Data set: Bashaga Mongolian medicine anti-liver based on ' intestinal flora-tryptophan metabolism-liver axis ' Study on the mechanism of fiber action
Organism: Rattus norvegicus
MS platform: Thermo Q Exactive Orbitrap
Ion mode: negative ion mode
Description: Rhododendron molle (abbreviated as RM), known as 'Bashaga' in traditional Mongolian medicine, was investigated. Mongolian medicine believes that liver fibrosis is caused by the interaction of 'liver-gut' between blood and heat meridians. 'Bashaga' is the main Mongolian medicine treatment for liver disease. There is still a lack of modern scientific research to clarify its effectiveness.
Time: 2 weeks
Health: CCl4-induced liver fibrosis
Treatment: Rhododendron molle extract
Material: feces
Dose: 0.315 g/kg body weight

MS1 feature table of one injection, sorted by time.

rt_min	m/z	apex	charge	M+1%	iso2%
5.60	466.325	2.6e5	-	-	-
5.60	553.338	2.4e5	-	-	-
5.60	543.263	2.3e5	-	-	-
5.60	507.295	2.3e5	-	-	-
5.60	505.265	2.2e5	-	-	-
5.60	891.598	2.0e5	1	50	-
5.60	439.270	1.5e5	-	-	-
5.60	797.556	1.3e5	-	-	-
5.60	527.322	1.3e5	-	-	-
5.60	441.195	1.1e5	-	-	-
5.64	507.333	6.0e5	-	-	-
5.64	719.413	5.7e5	1	33	-
5.64	490.326	5.2e5	-	-	-
5.64	521.242	4.9e5	1	32	-
5.64	511.273	4.9e5	-	-	-
5.64	569.314	4.8e5	-	-	-
5.64	841.618	4.8e5	1	60	-
5.64	475.246	4.7e5	-	-	-
5.64	535.220	4.6e5	-	-	-
5.64	521.312	4.5e5	-	-	-
5.64	867.531	4.4e5	1	59	-
5.64	527.264	4.2e5	-	-	-
5.64	513.288	4.2e5	-	-	-
5.64	160.024	4.1e5	-	-	-
5.64	409.172	4.0e5	-	-	-
5.64	951.488	4.0e5	1	48	-
5.64	541.283	3.9e5	-	-	-
5.64	578.218	3.7e5	1	31	-
5.64	112.984	3.5e5	-	-	-
5.64	421.189	3.4e5	-	-	-
5.64	655.442	3.4e5	-	-	-
5.64	583.294	3.3e5	-	-	-
5.64	504.341	2.9e5	-	-	-
5.64	555.353	2.8e5	-	-	-
5.64	495.368	2.6e5	-	-	-
5.64	439.180	2.5e5	-	-	-
5.64	103.334	2.1e5	-	-	-
5.64	457.281	2.1e5	-	-	-
5.64	523.364	1.8e5	-	-	-
5.64	455.280	1.6e5	-	-	-
